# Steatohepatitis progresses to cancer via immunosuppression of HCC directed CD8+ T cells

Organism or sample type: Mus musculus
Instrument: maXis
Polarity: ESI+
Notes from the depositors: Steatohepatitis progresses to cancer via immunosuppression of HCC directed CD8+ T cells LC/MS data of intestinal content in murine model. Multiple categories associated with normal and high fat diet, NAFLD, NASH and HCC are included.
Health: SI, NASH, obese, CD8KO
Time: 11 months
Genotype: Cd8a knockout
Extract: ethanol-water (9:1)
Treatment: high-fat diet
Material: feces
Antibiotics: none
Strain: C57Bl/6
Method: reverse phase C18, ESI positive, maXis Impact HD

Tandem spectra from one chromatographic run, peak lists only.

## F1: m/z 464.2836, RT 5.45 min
107.0878 5
121.1037 7
126.0230 8
130.0739 5
135.1182 5
147.1175 6
161.1367 5
177.1305 6
201.1659 6
215.1758 6
229.1591 5
339.2658 13
426.2720 5
428.3301 6
429.2332 11
446.2788 7
447.2484 14
464.2821 100

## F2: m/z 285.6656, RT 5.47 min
119.0870 12
141.0641 8
170.0762 9
196.0963 15
215.1212 36
223.1167 9
224.1259 100
225.1307 10
233.1324 60
242.1373 40
254.1499 14
260.1355 11
262.8123 16
262.8505 10
263.1533 28
272.1563 68
274.1540 18
283.1586 17

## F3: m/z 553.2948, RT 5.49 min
85.0314 19
131.0838 12
166.0919 8
169.1025 10
173.1339 9
213.1614 10
319.2428 12
331.1865 11
337.2475 15
354.2487 11
357.2810 19
409.1799 10
518.2007 9
518.3341 14
538.2503 9
538.3066 12
550.3306 9
553.2920 100

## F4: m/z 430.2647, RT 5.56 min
121.1033 4
127.1122 3
135.1161 6
159.1150 3
173.1316 4
191.1754 4
225.1663 3
239.1740 3
339.2710 3
353.2192 3
353.2502 3
355.2661 4
369.2382 3
414.3058 3
416.3110 3
428.2444 4
428.2988 7
430.2646 100

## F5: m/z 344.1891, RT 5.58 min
94.0345 8
139.0237 6
149.1348 6
155.1456 13
181.0998 6
222.1881 43
223.1707 25
224.1778 10
239.1463 100
240.1511 11
240.1953 16
255.1373 7
258.1506 11
280.1759 10
298.1900 8
326.1792 13
327.1727 15
344.1881 82

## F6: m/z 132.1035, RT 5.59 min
86.0989 83
114.0522 3
119.0355 5
120.0423 4
132.1039 100

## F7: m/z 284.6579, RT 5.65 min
135.1196 13
202.0900 14
204.1146 12
205.1065 11
214.1118 30
223.1179 55
225.1162 10
232.1232 92
233.1310 12
241.1282 100
242.1303 27
244.1370 17
250.1341 19
253.1389 90
259.1369 20
262.1099 11
262.1382 27
271.1476 28

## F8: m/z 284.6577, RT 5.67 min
95.0872 12
190.0252 9
195.1056 13
205.1083 16
207.0376 9
210.1273 13
214.1120 39
223.1186 100
232.1238 70
237.2186 11
241.1278 87
243.1240 9
244.1296 9
250.1310 20
253.1380 65
259.1426 17
262.1440 24
271.1491 70

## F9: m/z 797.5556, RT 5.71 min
213.1621 4
245.1545 5
337.2512 3
353.2476 7
354.2523 3
355.2631 100
356.2670 29
371.2585 9
373.2730 86
374.2776 23
389.2712 15
390.2765 4
391.2851 18
797.5550 7

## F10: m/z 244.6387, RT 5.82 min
81.0713 8
107.0860 5
115.9816 5
145.1068 12
169.0732 6
170.0804 5
183.0884 6
185.1295 6
197.1062 5
201.9730 4
203.1101 5
206.1142 9
215.1168 13
224.1253 69
225.1366 6
233.1312 69
235.7509 4
242.1353 100

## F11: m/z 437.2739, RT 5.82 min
122.0990 9
145.0988 11
147.1143 9
183.1181 11
213.1687 9
355.2624 100
356.2674 38
391.2256 12
391.7315 14
392.2323 11
400.2370 10
405.1535 10
407.1693 13
408.1673 12
409.1806 63
410.7849 9
427.1965 22
428.2648 15

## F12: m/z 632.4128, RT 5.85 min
337.2550 7
355.2637 100
356.2671 22
373.2728 31
374.2779 8
393.2110 7
411.2192 15
412.2258 6
429.2326 10
447.2437 26
448.2444 13
465.2531 53
466.2570 13
483.2672 9
614.4030 5
623.4064 19
623.9131 16
632.4160 43

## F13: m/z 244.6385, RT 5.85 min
81.0744 8
93.0705 5
107.0872 5
147.1142 4
164.0759 6
170.0777 10
173.1322 4
183.0902 4
186.1403 5
191.0987 6
196.0996 4
203.0576 5
206.1161 7
215.1195 19
224.1249 61
233.1300 100
242.1348 86
243.1377 12

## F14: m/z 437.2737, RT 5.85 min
145.1032 7
355.2624 100
355.3067 6
356.2660 45
373.2680 11
374.2947 9
382.7222 7
391.2277 7
393.2108 8
400.2295 7
400.7536 7
409.1864 24
410.1844 10
411.1841 7
427.1942 10
428.1974 7
429.2330 7
435.2974 9

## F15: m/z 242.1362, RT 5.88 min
93.0732 3
157.0233 3
164.0812 4
169.0714 5
170.0799 5
176.0942 2
190.0916 4
200.1099 2
203.1057 3
206.1137 7
213.1787 2
215.1194 9
218.0625 3
224.1228 35
224.2425 3
233.1300 67
235.0970 3
242.1361 100

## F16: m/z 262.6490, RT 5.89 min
107.0876 7
163.1127 5
170.0744 7
172.0840 4
183.0851 4
185.0473 5
190.0952 5
192.0973 5
199.1026 4
206.1145 9
207.1183 4
215.1221 14
224.1262 83
233.1294 76
233.1630 5
242.1370 100
251.1442 6
261.1178 4

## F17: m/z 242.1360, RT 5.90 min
81.0744 16
144.0934 10
146.1069 10
150.0618 11
152.0684 14
159.1109 11
161.0717 14
170.0749 17
179.0869 14
197.1062 11
206.1169 27
215.1194 36
219.1140 11
224.1260 94
226.1670 13
231.0936 17
233.1321 75
242.1364 100

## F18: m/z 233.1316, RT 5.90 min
94.0417 12
105.0439 14
105.0711 14
117.0709 10
119.0776 11
120.0936 11
146.1139 10
155.0708 15
165.0830 18
169.0677 11
171.0830 21
185.0484 11
191.1018 15
206.1081 15
217.0419 12
224.0909 17
224.1188 17
233.1299 100

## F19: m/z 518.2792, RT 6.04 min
171.1223 6
395.2293 13
413.2402 40
414.2431 8
431.2466 59
432.2581 7
449.2594 72
450.2573 11
467.2692 100
468.2741 15
477.2536 19
480.2696 7
495.2644 36
496.2742 9
498.4930 8
515.2911 9
515.3573 6
518.2819 7

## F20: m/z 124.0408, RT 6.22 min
81.0715 5
99.9506 6
124.0396 100

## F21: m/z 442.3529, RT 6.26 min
85.0324 9
135.1178 5
149.1353 6
165.0553 3
166.0589 4
191.1507 3
213.1649 4
220.0987 3
368.2333 5
374.2726 3
382.7043 3
396.2146 3
417.0952 4
429.2919 5
440.2837 3
440.3416 4
440.7379 4
442.3515 100

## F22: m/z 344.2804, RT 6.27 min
85.0304 41
86.0330 4
105.0234 4
107.0904 4
123.0248 6
139.0813 4
176.0612 5
195.0865 4
195.1076 4
202.1103 5
232.9997 4
252.1353 7
283.2013 4
285.2101 7
315.1521 4
316.6662 5
326.7531 4
344.2784 100

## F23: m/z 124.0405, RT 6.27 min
83.0620 4
113.9609 3
124.0407 100

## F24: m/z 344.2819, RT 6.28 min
81.0726 5
85.0312 39
86.0331 5
120.0803 6
121.0338 6
184.0764 5
201.0860 5
211.1306 5
221.1109 5
285.1280 5
285.2052 16
306.2784 5
307.1763 6
324.1734 5
327.1124 7
334.6746 5
342.1641 6
344.2793 100

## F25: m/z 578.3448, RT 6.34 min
188.0408 3
308.1213 3
320.1825 4
357.2786 3
367.3476 3
373.2946 3
449.2699 3
502.3375 3
503.2917 3
542.3460 3
558.3684 3
559.3568 3
560.3241 7
575.3284 4
575.8272 3
576.3121 4
576.3677 17
578.3436 100

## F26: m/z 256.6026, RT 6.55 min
135.0807 21
137.0549 22
147.1176 17
170.0762 17
187.0944 34
197.1194 17
206.1213 28
215.1255 42
219.2124 18
223.0420 17
224.0950 32
224.1242 100
232.1207 23
233.1320 98
236.0887 21
236.1302 17
245.1335 23
253.0755 17

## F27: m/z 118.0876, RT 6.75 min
83.4146 6
107.0246 9
107.5169 13
118.0872 100

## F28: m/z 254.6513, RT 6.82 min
81.0727 22
95.0898 6
123.0434 5
136.0504 5
149.1319 9
170.0795 6
175.1501 6
178.0941 18
184.0959 13
185.1003 5
191.0992 7
207.1224 11
225.1322 100
234.1395 72
237.1400 5
243.1204 5
243.1492 8
246.1460 10

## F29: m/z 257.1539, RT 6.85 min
95.0871 8
149.1330 18
163.1541 7
170.0786 10
177.0873 6
184.0934 11
191.1025 7
205.0977 8
207.1224 11
216.1284 13
225.1333 100
234.1398 76
235.1346 6
237.1440 22
243.1489 23
246.1479 54
253.1135 7
257.1509 7

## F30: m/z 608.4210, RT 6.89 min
175.1477 7
195.1386 7
215.1825 9
357.2798 100
358.2825 29
359.2915 9
395.2256 11
413.2375 30
414.2423 7
431.2461 52
432.2538 9
447.2410 15
448.2470 7
449.2564 54
450.2659 13
467.2673 17
599.4235 7
608.4181 87

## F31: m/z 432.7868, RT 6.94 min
119.0748 12
135.1204 20
159.1162 12
221.1592 19
357.2747 95
358.2871 18
394.2635 18
395.2260 43
403.2737 41
403.7701 13
404.2742 22
412.2745 93
412.7781 48
413.2362 65
414.2462 18
421.2816 87
421.7870 20
431.2461 100

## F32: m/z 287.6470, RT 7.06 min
122.0280 25
123.0883 36
125.0073 53
139.0089 35
162.9469 27
169.0313 32
184.0756 79
195.1408 28
206.9268 26
211.9613 26
213.0765 33
218.1338 31
219.7544 41
221.0257 31
249.1296 29
276.1493 100
279.1461 33
286.0678 26

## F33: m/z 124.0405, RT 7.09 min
89.0004 8
107.0041 6
113.9613 6
124.0411 100

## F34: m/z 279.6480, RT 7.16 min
86.0992 19
95.0900 8
104.1086 13
112.9927 9
118.9217 13
125.0010 25
136.9325 25
151.0434 10
154.9419 9
166.0647 11
181.0253 17
184.0746 100
198.9716 9
228.9789 8
240.0998 59
241.1044 12
264.2722 8
271.1440 11

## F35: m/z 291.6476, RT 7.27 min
86.0986 36
88.0416 17
98.9831 9
104.1079 23
112.9945 10
125.0010 41
152.0036 10
154.9410 13
181.0229 22
184.0732 77
192.9599 11
198.9667 34
201.0400 13
203.1762 10
210.0914 14
216.9768 25
224.1017 9
240.1007 100

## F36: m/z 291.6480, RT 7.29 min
86.1005 15
104.1088 10
124.9999 28
131.0019 10
136.9343 16
154.9375 18
162.9437 13
166.0593 14
180.9587 10
181.0271 28
184.0749 100
185.0779 10
198.9686 27
201.0422 13
211.0666 11
211.0959 11
240.0988 72
255.1380 11

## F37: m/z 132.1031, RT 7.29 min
86.0781 3
86.0993 100
87.1014 7
132.1028 73

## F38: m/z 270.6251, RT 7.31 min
118.9226 55
125.0003 24
136.9335 100
154.9441 57
158.9246 13
159.0576 11
172.9538 11
184.0478 16
190.9646 19
192.9580 48
199.0659 14
209.9601 12
210.9669 29
215.1440 19
224.0748 29
228.9795 91
241.0788 16
246.1301 12

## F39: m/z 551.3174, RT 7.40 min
86.0994 7
104.1087 30
184.0736 16
198.9697 3
240.1019 3
337.2692 3
343.1962 5
363.2910 17
364.2965 5
473.1919 5
479.1951 5
502.3285 8
503.3432 5
521.7723 4
522.2813 4
526.3333 5
548.2846 3
551.3149 100

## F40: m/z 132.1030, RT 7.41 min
86.0993 95
87.0990 4
132.1033 100

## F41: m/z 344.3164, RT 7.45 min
81.0767 2
88.0791 10
90.0554 4
238.2509 2
246.9910 2
252.2688 6
264.2665 6
265.2659 2
268.2293 3
270.2792 9
282.2126 2
282.2794 37
283.2859 8
300.2889 54
301.2921 10
326.3189 3
337.2202 3
344.3150 100

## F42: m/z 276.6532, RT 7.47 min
79.0568 51
104.1080 65
112.9935 45
118.9197 44
125.0020 48
163.0198 36
163.0396 28
166.0634 70
180.9526 30
181.0249 37
184.0755 63
198.9690 39
228.9782 100
239.1074 38
240.1023 66
241.1051 47
257.1786 35
274.2737 30

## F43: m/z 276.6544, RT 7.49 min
95.0863 26
104.1097 58
112.9935 43
118.9154 25
125.0022 36
136.9307 35
155.9562 23
180.9567 47
184.0721 100
188.0165 22
210.9645 46
226.0296 33
228.9772 27
236.9797 24
240.0682 30
240.1031 51
241.0733 25
255.1113 22

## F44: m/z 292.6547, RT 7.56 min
86.0997 18
104.1083 15
105.0708 13
112.9891 19
118.9237 31
124.9995 12
131.0015 19
132.9827 14
136.9328 21
154.9403 11
157.0507 13
180.9577 13
181.0273 25
184.0743 65
192.9568 12
240.0999 100
272.1259 12
274.0721 17

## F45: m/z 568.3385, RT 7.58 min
86.0993 6
104.1086 15
125.0014 4
146.9818 23
184.0735 63
185.0749 3
363.2865 11
385.2715 3
507.2510 4
509.2645 8
510.2639 4
552.3464 3
566.3206 14
568.3373 100

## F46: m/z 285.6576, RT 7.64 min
104.1112 12
112.9936 26
148.0326 10
149.0149 8
159.0441 9
180.9609 19
184.0448 17
184.0756 100
198.9679 11
216.9808 13
224.1003 8
228.9781 16
239.2465 10
254.9998 15
268.1550 19
269.0407 9
276.8527 9
277.1549 85

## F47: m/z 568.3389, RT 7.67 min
86.0992 7
104.1094 25
105.1115 2
125.0016 3
146.9837 11
184.0742 56
185.0779 4
363.2888 4
509.1936 2
509.2652 62
510.2663 17
565.3297 6
565.8401 2
566.3270 3
568.3373 100

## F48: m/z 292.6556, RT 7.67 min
95.0878 23
104.1102 40
125.0016 20
132.0966 18
136.9323 28
149.0162 21
162.9459 27
180.9555 16
184.0752 100
185.2193 17
197.0709 18
230.1460 28
240.0958 24
259.0432 16
277.1532 16
284.1547 30
286.1609 17
291.1458 25

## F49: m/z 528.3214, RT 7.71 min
86.0977 5
95.0873 3
104.1090 18
125.0005 5
184.0740 39
185.0766 15
186.0787 18
187.0792 5
240.1019 9
339.2885 9
340.2932 8
387.2841 7
478.3278 6
525.3085 4
525.3674 29
526.3006 4
526.3623 5
528.3220 100

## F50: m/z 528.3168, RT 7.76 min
104.1083 16
125.0004 6
184.0746 39
185.0757 14
186.0789 14
187.0797 5
322.9587 4
339.2878 7
340.2935 20
387.2888 15
478.3346 5
496.3433 5
510.2953 7
525.3082 6
525.3626 29
526.2932 6
526.3754 7
528.3179 100

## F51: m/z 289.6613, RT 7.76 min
86.0985 19
104.1105 18
151.0199 16
158.1778 15
167.0448 33
180.9567 27
181.0285 15
184.0744 100
198.9660 21
214.9409 16
226.0125 19
228.9851 46
237.9963 17
240.0976 48
241.1037 21
258.0421 17
277.1583 89
286.1577 63

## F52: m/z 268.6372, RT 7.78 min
104.1088 37
112.9957 22
121.0252 16
131.0062 13
149.0138 32
162.9468 15
167.0471 34
170.9070 17
172.9524 37
184.0759 100
195.9543 21
208.0841 15
212.1198 17
213.9564 26
235.2115 14
236.9923 19
240.0959 20
258.0406 25

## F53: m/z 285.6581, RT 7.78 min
81.0705 43
97.1003 48
104.1094 93
131.0053 66
136.9339 66
154.9369 49
158.0428 38
170.9179 49
181.0301 57
184.0797 84
190.1696 51
216.9930 64
240.0787 52
247.1198 44
256.0043 49
258.0376 39
268.2993 100
269.2902 62

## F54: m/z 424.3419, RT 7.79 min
85.0306 14
86.0328 1
95.0885 2
107.0884 1
109.1044 1
133.1046 1
137.1316 1
144.1013 3
147.1209 1
189.1621 1
240.0938 1
241.1411 1
251.0759 1
263.2371 1
281.1667 1
365.2688 2
407.2020 1
424.3413 100

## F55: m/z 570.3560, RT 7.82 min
86.0982 9
104.1086 33
124.9990 5
146.9834 5
184.0748 98
185.0788 6
367.1951 3
509.2633 25
510.2683 10
522.3562 3
552.3450 4
568.3380 39
570.3534 100

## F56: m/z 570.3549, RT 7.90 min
104.1083 9
166.0613 4
180.9597 3
184.0736 100
185.0757 6
367.1937 3
368.1954 4
369.1894 3
377.6756 5
481.7946 4
509.2660 5
567.3163 4
568.3382 13
570.3522 53

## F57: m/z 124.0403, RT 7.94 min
84.9619 5
120.2870 10
124.0406 100

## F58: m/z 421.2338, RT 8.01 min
85.0309 4
108.0878 3
133.1030 3
146.9835 11
148.8812 3
180.9552 3
221.0587 5
257.1147 3
290.1595 9
321.1469 15
349.2343 3
357.2368 3
365.2426 5
387.2401 3
401.3149 3
402.3160 4
419.1838 9
421.2302 100

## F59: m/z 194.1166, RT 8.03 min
84.0621 5
89.0593 8
120.0829 9
133.0901 10
134.1087 11
137.0490 11
150.9377 5
194.1184 100

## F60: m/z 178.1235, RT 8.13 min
84.9602 12
91.0498 8
119.0503 21
123.0819 8
130.9992 23
149.0043 12
159.0074 10
178.1214 100

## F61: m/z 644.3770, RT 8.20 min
122.0616 11
188.0918 37
206.1016 19
294.0779 13
315.0739 9
341.3068 91
342.3120 9
475.2087 17
511.3111 11
555.2549 11
560.3293 41
561.3372 21
590.3542 14
608.3631 21
609.3450 10
626.3657 35
642.4019 13
644.3760 100

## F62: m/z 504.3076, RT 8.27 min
120.9679 11
122.0270 6
149.1311 5
164.0089 11
184.0745 6
237.0915 6
313.2696 6
315.8790 5
341.3065 29
342.3019 7
366.3115 7
386.2737 5
442.3943 5
461.2700 11
501.3271 14
501.3734 12
502.2950 6
504.3051 100

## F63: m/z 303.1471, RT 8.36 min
86.0981 23
88.0418 81
118.9211 25
136.9329 100
154.9437 61
172.9522 75
180.9669 27
184.0435 31
184.0734 25
210.9680 40
228.9788 57
240.0976 67
246.9882 37
265.2553 24
283.1387 25
291.1698 24
292.1437 61
299.6744 26

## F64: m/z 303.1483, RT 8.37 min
88.0420 100
105.1273 18
106.0514 19
136.9327 86
154.9412 42
172.9537 68
190.9626 44
192.9598 32
210.9669 35
228.9825 60
240.1002 21
246.9874 72
279.1559 19
283.1351 30
291.1746 25
292.1443 49
299.6774 40
303.1457 21

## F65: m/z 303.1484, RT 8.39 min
88.0432 31
97.1006 18
106.0479 15
118.9209 24
136.9319 100
154.9430 69
172.9540 54
190.9640 35
192.9593 52
211.2024 17
228.9781 70
240.1033 29
245.9532 14
246.9914 19
267.2701 14
279.1468 23
288.1556 19
292.1427 48

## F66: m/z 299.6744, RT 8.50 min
97.1038 15
104.1100 53
112.9932 16
118.9215 25
131.0035 20
154.9426 41
162.9471 17
184.0780 50
198.9697 20
214.9653 16
228.9772 32
240.1016 21
261.3118 18
270.1427 25
272.8745 18
282.1685 35
291.1710 100
299.6734 89

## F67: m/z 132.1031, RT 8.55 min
86.0993 100
99.0008 4
132.1030 62

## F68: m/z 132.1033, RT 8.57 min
86.0986 100
132.1028 96

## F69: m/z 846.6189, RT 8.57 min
104.1086 6
341.3007 5
487.2807 31
488.2831 9
546.3545 100
547.3591 32
548.3598 7

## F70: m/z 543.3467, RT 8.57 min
86.0985 7
104.1088 31
146.9830 15
184.0755 6
341.3038 13
342.3130 4
487.2809 100
488.2850 20
506.3667 3
507.3677 4
524.3675 3
541.3414 6
543.3452 22

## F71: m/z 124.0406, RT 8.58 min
78.0294 7
124.0406 100

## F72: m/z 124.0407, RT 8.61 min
84.9642 11
107.0603 5
124.0402 100

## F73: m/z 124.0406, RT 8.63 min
81.0552 4
94.0191 5
95.0623 6
96.0441 3
124.0404 100

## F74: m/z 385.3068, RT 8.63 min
90.0557 7
105.0666 7
121.1010 9
125.1323 9
127.9958 7
129.0898 10
145.1027 11
147.0789 8
173.1342 7
175.1165 8
185.1250 7
187.1469 12
190.9610 7
300.3017 9
340.2761 7
345.2507 8
347.1640 7
385.3067 100
